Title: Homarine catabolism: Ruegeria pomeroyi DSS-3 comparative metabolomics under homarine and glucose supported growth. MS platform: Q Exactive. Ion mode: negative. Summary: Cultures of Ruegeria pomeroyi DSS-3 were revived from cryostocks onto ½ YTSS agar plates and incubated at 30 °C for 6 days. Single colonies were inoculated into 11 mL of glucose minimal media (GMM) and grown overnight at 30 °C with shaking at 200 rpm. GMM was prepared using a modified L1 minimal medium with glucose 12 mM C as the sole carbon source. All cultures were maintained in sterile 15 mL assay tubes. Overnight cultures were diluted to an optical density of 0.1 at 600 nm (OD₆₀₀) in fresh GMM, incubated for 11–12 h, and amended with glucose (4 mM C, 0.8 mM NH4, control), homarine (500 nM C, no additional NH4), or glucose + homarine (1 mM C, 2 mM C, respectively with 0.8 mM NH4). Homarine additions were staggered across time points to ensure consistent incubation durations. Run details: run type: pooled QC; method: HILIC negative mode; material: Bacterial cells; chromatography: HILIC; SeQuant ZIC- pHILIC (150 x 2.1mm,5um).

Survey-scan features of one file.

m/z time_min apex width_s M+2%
83.0238 10.41 9.1e5 9 -
81.0446 10.41 7.3e5 70 -
173.9567 10.44 6.9e5 104 -
75.0075 10.44 6.7e5 7 -
61.9871 10.53 1.6e6 9 -
75.0075 10.61 7.3e5 11 -
172.9571 10.63 6.5e6 105 -
232.9243 10.69 1.2e6 102 -
75.0075 10.69 6.8e5 6 -
310.9021 10.69 4.9e5 101 -
106.0398 10.71 1.9e6 10 -
95.9789 10.76 8.8e5 49 -
80.9639 10.78 5.3e5 102 -
61.9871 10.79 1.7e6 12 -
154.9464 10.89 2.2e6 85 -
174.9539 10.89 4.8e5 103 -
106.0399 10.92 3.0e6 7 -
132.0557 10.92 6.8e5 6 -
109.0395 10.94 6.5e5 7 -
61.9871 10.95 1.7e6 14 -
165.0185 11.00 1.0e6 15 -
75.0075 11.03 6.7e5 20 -
96.9762 11.08 5.9e5 50 -
61.9871 11.11 1.4e6 7 -
145.0609 11.12 5.2e6 12 -
319.0270 11.14 7.4e5 13 -
351.0410 11.19 7.8e5 16 -
61.9871 11.28 1.7e6 8 -
95.9789 11.33 8.8e5 43 -
106.0398 11.39 3.6e6 3 -
83.0238 11.39 1.2e6 4 -
109.0395 11.39 9.3e5 7 -
145.0511 11.39 5.3e5 4 -
65.0132 11.39 5.0e5 4 -
61.9871 11.45 1.5e6 9 -
80.9639 11.48 6.2e5 37 -
61.9871 11.50 1.7e6 29 -
81.0445 11.51 6.4e5 10 -
107.0351 11.53 8.7e5 16 -
75.0075 11.54 9.1e5 78 -
168.0270 11.56 8.5e5 26 -
102.0548 11.59 7.4e6 17 -
146.0449 11.61 6.6e7 16 1
128.0342 11.61 8.6e6 17 -
315.0811 11.61 1.7e6 18 -
337.0629 11.64 5.0e5 22 -
320.0110 11.67 9.9e5 24 -
76.9688 11.80 1.9e6 198 -
95.9789 11.80 9.8e5 28 -
353.1492 11.88 1.8e6 13 -
96.9762 11.89 6.5e5 14 -
109.0395 11.92 8.8e5 8 -
81.0446 11.92 6.0e5 50 -
132.0292 11.99 1.3e6 15 -
94.9794 12.04 1.8e7 222 -
96.9762 12.06 7.8e5 24 -
173.9567 12.09 7.9e5 59 -
174.9539 12.09 5.0e5 58 -
172.9571 12.12 7.2e6 59 -
154.9464 12.12 2.4e6 59 -
232.9244 12.12 1.2e6 40 -
310.9021 12.12 4.9e5 44 -
61.9871 12.21 1.5e6 15 -
95.9789 12.24 8.4e5 39 -
121.0433 12.25 2.7e6 10 -
117.0181 12.29 6.0e5 8 -
145.0132 12.42 1.6e6 11 -
101.0232 12.42 4.5e5 13 -
83.0238 12.66 9.5e5 8 -
81.0446 12.66 5.7e5 14 -
132.0557 12.66 5.5e5 34 -
353.1492 12.71 1.8e6 13 -
75.0075 12.87 4.8e5 14 -
133.0132 12.89 3.2e6 12 2
83.0238 12.92 7.8e5 9 -
81.0446 12.92 5.9e5 19 -
61.9871 12.96 1.2e6 13 -
95.9789 13.06 5.7e5 38 -
80.9639 13.12 7.5e5 50 -
81.0446 13.22 5.0e5 14 -
75.0075 13.29 4.9e5 28 -
61.9871 13.44 4.0e6 4 -
66.0085 13.44 1.4e6 5 -
116.9274 13.44 8.6e5 4 -
107.0351 13.45 7.6e5 5 -
81.0446 13.45 5.0e5 12 -
145.0510 13.45 4.7e5 4 -
81.0446 13.65 4.5e5 10 -
212.0745 13.73 4.4e7 54 4
80.9639 13.73 1.1e6 35 -
95.9789 13.87 4.8e5 121 -
88.9868 13.93 7.0e5 13 -
252.9145 13.93 4.9e5 7 -
270.9253 13.95 5.1e5 7 -
174.9366 14.00 2.1e6 12 -
140.9763 14.06 4.9e6 8 -
106.0398 14.06 4.0e6 7 -
95.9830 14.08 2.7e6 8 -
88.9868 14.13 9.6e5 14 -
97.9582 14.16 1.8e6 6 -
96.9762 14.18 4.8e5 18 -
106.0398 14.19 6.9e6 10 -
107.0351 14.19 2.8e6 13 -
83.0238 14.19 2.2e6 4 -
109.0395 14.19 2.1e6 13 -
145.0509 14.19 1.1e6 5 -
81.0446 14.19 1.0e6 65 -
91.0289 14.19 1.0e6 17 -
148.0506 14.19 7.5e5 7 -
92.0242 14.19 7.0e5 8 -
68.0130 14.19 6.8e5 10 -
157.0511 14.19 6.2e5 5 -
105.0446 14.19 5.6e5 8 -
163.0617 14.19 5.5e5 7 -
82.0286 14.19 5.3e5 11 -
150.0663 14.19 5.0e5 5 -
82.0398 14.19 4.9e5 7 -
136.0506 14.19 4.9e5 6 -
120.0556 14.19 4.8e5 14 -
122.0349 14.19 4.5e5 11 -
176.9161 14.21 4.9e5 11 -
96.9588 14.22 2.9e8 11 5
194.9269 14.22 4.7e7 11 9
97.9582 14.22 2.2e6 8 -
132.0557 14.22 1.2e6 18 -
79.9561 14.22 1.1e6 12 -
130.0400 14.22 4.6e5 9 -
131.0352 14.22 4.4e5 10 -
61.9952 14.24 7.1e6 292 -
195.9263 14.24 8.5e5 11 -
62.9961 14.26 5.1e6 924 -
216.9089 14.26 1.3e6 15 -
61.9871 14.26 1.2e6 17 -
118.9409 14.26 7.9e5 23 -
75.0075 14.27 6.7e5 37 -
191.0191 14.42 7.0e5 9 -
270.9254 14.42 4.5e5 6 -
83.0238 14.67 1.2e6 5 -
109.0395 14.67 1.1e6 7 -
96.9588 14.69 2.0e7 4 -
194.9268 14.69 2.4e6 4 -
61.9871 14.69 1.6e6 148 -
98.9546 14.69 8.6e5 4 -
66.0085 14.69 5.0e5 5 -
172.9571 14.79 1.5e6 183 -
116.9274 14.84 7.1e5 14 -
154.9464 14.84 4.8e5 168 -
83.0238 14.88 8.3e5 6 -
81.0445 14.90 4.9e5 8 -
81.0446 15.16 5.5e5 11 -
109.0395 15.22 9.2e5 25 -
80.9639 15.25 4.9e5 6 -
83.0238 15.38 8.6e5 63 -
81.0446 15.38 5.2e5 17 -
109.0395 15.50 7.7e5 13 -
81.0446 15.50 5.3e5 10 -
80.9639 15.72 6.2e5 18 -
81.0445 15.74 4.7e5 8 -
116.9274 15.79 8.9e5 56 -
81.0445 15.82 5.0e5 29 -
109.0395 15.84 8.4e5 20 -
76.9688 15.87 5.8e5 68 -
116.9273 15.95 9.8e5 24 -
83.0238 16.16 8.5e5 20 -
116.9273 16.29 8.1e5 7 -
90.9701 16.34 4.7e5 40 -
116.9274 16.36 8.2e5 23 -
109.0395 16.40 8.9e5 43 -
91.0289 16.40 4.8e5 103 -
83.0238 16.47 9.1e5 5 -
81.0446 16.47 4.8e5 10 -
81.0445 16.53 4.4e5 4 -
83.0238 16.58 8.5e5 8 -
90.9701 16.63 5.1e5 13 -
96.9588 16.68 5.3e5 12 -
90.9701 16.74 4.9e5 16 -
107.0351 16.79 1.7e6 21 -
109.0395 16.79 1.5e6 4 -
83.0238 16.79 1.4e6 6 -
132.0556 16.79 9.8e5 5 -
91.0289 16.79 8.4e5 21 -
145.0510 16.79 7.0e5 12 -
81.0446 16.79 5.9e5 16 -
92.0242 16.79 5.7e5 4 -
65.0132 16.79 5.7e5 4 -
136.0505 16.79 5.6e5 4 -
68.0129 16.79 5.2e5 19 -
96.9588 16.79 5.0e5 14 -
122.0348 16.79 4.8e5 4 -
82.0286 16.79 4.7e5 16 -
163.0616 16.79 4.5e5 19 -
83.0238 16.86 1.3e6 15 -
109.0395 16.86 1.2e6 8 -
81.0445 16.86 5.6e5 7 -
81.0445 16.98 5.3e5 5 -
109.0395 17.00 1.0e6 6 -
90.9701 17.02 4.5e5 6 -
96.9588 17.08 4.6e5 9 -
107.0351 17.14 1.1e6 10 -
90.9701 17.14 4.9e5 12 -
